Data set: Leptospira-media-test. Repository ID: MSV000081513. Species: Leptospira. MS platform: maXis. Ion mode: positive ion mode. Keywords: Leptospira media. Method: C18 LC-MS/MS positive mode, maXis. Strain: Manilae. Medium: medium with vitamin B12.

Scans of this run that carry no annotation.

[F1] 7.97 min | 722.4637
strong (>30%): 89.0611 311.2923
medium (5-30%): 133.0845 312.2968 719.9470

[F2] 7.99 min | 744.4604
strong (>30%): 311.2950 744.4555
medium (5-30%): 133.0887 312.3012 437.2401 741.4529
weak (<5%): 393.2079 741.9486 742.4614

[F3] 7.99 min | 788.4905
strong (>30%): 311.2946 788.4822
medium (5-30%): 133.0854 312.2961 785.4760 785.9750
weak (<5%): 89.0592 199.0993 481.2573

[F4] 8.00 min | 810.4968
strong (>30%): 311.2953 810.4962
medium (5-30%): 133.0843 312.2979 807.9849 808.4882
weak (<5%): 89.0607 177.1133 287.1445 481.2608 569.3119 807.4807 808.9897

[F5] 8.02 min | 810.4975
strong (>30%): 311.2947 810.4955
medium (5-30%): 133.0864 312.2969 807.4880 807.9844
weak (<5%): 89.0607 113.0627 177.1113 287.1520 375.2005 394.2172 437.2129 481.2612 525.2894 744.4551 744.9714 766.4722 806.5419 808.4929

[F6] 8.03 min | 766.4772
strong (>30%): 311.2935 766.4679
medium (5-30%): 89.0616 133.0845 312.2978 763.4556 763.9578
weak (<5%): 155.0659 177.1147 375.1961 393.2057 419.2282 437.2355 569.3166 700.4451 764.4631 764.9592

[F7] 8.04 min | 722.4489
strong (>30%): 311.2953 722.4415
medium (5-30%): 133.0855 312.2996 719.4358 719.9310
weak (<5%): 89.0626 155.0708 177.1156 261.1264 313.3010 437.2424 481.2664 577.5253 720.4420 720.9374

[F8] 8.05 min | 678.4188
strong (>30%): 311.2963 678.4164
medium (5-30%): 133.0871 312.2960 675.4226
weak (<5%): 313.3091 349.1931 675.9026

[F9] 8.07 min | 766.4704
strong (>30%): 311.2942 766.4686
medium (5-30%): 312.2992
weak (<5%): 89.0595 133.0841 137.0607 175.0941 177.1149 243.1245 283.1858 305.1565 313.2970 331.1761 393.2149 437.2386 619.3047 678.9225 700.9272 763.4545 763.9664 764.4554 764.9464

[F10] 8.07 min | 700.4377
strong (>30%): 311.2957 700.4294
medium (5-30%): 133.0859 312.2985 697.4208
weak (<5%): 89.0600 177.1117 199.0966 243.1231 287.1453 697.9257 698.4205

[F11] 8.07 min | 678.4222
strong (>30%): 311.2951 678.4161
medium (5-30%): 89.0611 133.0861 177.1129 243.1208 312.2996 675.4119 675.9103
weak (<5%): 375.2064 481.2651

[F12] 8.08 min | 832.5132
strong (>30%): 311.2942 832.5095
medium (5-30%): 133.0875 312.2959 829.9921 830.5090
weak (<5%): 89.0606 131.0737 437.2409 766.4650 829.0281 829.4189 829.4915 831.0027

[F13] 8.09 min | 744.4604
strong (>30%): 311.2951 744.4547
medium (5-30%): 89.0604 133.0862 312.2975 741.4466 742.4466
weak (<5%): 155.0745 175.0966 177.1124 243.1205 287.1478 313.2993 375.2004 437.2361 463.2492 481.2603 656.4071 700.4316 722.4382 741.9510 742.9358

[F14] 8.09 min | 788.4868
strong (>30%): 311.2948 788.4827
medium (5-30%): 133.0862 312.2991 785.9777
weak (<5%): 89.0596 137.0585 155.0694 175.0952 177.1136 349.1761 393.2116 525.2902 700.4208 700.9327 722.4554 722.9488 744.9402 766.4717 785.4752 786.4713

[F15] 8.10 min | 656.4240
strong (>30%): 311.2953
medium (5-30%): 89.0615 133.0887 155.0694 177.1126 312.2994 509.3719 636.7241 653.3966 653.8956

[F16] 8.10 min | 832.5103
strong (>30%): 311.2949 832.5078
medium (5-30%): 133.0873 312.2974 829.5023 829.9962
weak (<5%): 89.0615 177.1113 243.1257 375.1909 419.2306 481.2629 744.4615 744.9405 766.4742 767.4755 810.5040 829.0410

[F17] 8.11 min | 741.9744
strong (>30%): 311.2945
medium (5-30%): 89.0609 133.0864 243.1238 312.2988 331.1694 437.2381
weak (<5%): 87.0457 131.0720 177.1107 221.1354 287.1537 313.3000 327.2036 393.2050 419.2258 481.2666 678.9247

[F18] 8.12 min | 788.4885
strong (>30%): 311.2953 788.4821
medium (5-30%): 89.0618 133.0857 312.2962 785.4736 785.9777 786.4791
weak (<5%): 177.1114 219.1209 239.1521 331.1807 355.3204 375.2031 437.2299 463.2548 481.2567 678.4183 700.9254 722.4442 722.9464 763.4619

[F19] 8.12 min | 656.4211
strong (>30%): 311.2964 312.2972
medium (5-30%): 89.0603 133.0837 653.3870 653.8884

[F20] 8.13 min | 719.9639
strong (>30%): 311.2947
medium (5-30%): 89.0603 133.0863 312.2992 331.1709 577.5182 717.4860
weak (<5%): 155.0571 175.0960 177.1112 217.1059 243.1214 287.1494 678.9194

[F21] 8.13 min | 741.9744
strong (>30%): 311.2941
medium (5-30%): 89.0614 133.0861 177.1126 312.2957
weak (<5%): 155.0709 195.1241 261.1312 393.2102 437.2379 481.2686 525.2840

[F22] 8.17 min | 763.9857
strong (>30%): 311.2947
medium (5-30%): 89.0592 133.0864 177.1092 312.2949 678.9138 700.4326 700.9280 760.4976 761.5040
weak (<5%): 331.1754 701.4301

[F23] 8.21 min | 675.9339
strong (>30%): 311.2946
medium (5-30%): 89.0593 131.0717 133.0681 133.0890 312.2995 673.4554

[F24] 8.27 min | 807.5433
strong (>30%): 807.5455
medium (5-30%): 311.2916
weak (<5%): 805.5058

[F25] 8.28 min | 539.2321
strong (>30%): 539.2325
medium (5-30%): 497.2806 510.1953 536.3268
weak (<5%): 309.2807 536.8314 537.2548

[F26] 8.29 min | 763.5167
strong (>30%): 763.5159
medium (5-30%): 311.2946 761.4759
weak (<5%): 760.5026

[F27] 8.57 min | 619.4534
strong (>30%): 477.9905 540.0067 558.0178
medium (5-30%): 331.9545 351.9600 393.9710 413.9769 415.9722 455.9879 457.9812 475.9922 541.0082
weak (<5%): 269.9331 289.9440 291.9384 333.9507 352.9445 353.9575 395.9673 478.9833 496.0049 559.0226

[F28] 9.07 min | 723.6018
strong (>30%): 723.5991
weak (<5%): 579.5316

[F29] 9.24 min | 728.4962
strong (>30%): 728.4967
medium (5-30%): 337.1073 447.2914 725.6295

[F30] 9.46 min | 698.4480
strong (>30%): 698.4500
medium (5-30%): 200.1222 384.3289 385.3298 401.3560 665.5914 675.9426

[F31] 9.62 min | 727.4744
strong (>30%): 727.4716
medium (5-30%): 704.9620

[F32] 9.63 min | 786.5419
strong (>30%): 786.5372 787.0389
medium (5-30%): 785.5143
weak (<5%): 786.0199 786.9633

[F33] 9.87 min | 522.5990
strong (>30%): 522.5997
weak (<5%): 270.3183

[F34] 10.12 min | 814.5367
strong (>30%): 814.5335
medium (5-30%): 475.2815
weak (<5%): 707.4636

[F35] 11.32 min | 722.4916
strong (>30%): 495.2642 551.3279 552.3347 607.3915 608.3964 663.4529 685.4392
medium (5-30%): 439.2076 496.2682 553.3265 609.3954 664.4567 665.4639 686.4423
weak (<5%): 440.2052 497.2749 551.2518 608.3177 610.4193

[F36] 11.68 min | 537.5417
strong (>30%): 282.2787 299.3073 336.8033 381.7987 426.7987 535.3231
medium (5-30%): 281.2939 283.2809 300.3114 309.8152 318.7890 337.8097 354.8171 363.7884 397.7933 399.8038 408.7878 415.7936 444.8141 453.7805 471.7977 489.8082

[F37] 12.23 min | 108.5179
strong (>30%): 57.9384 74.9395 92.9461 97.0093 99.9497 101.9493
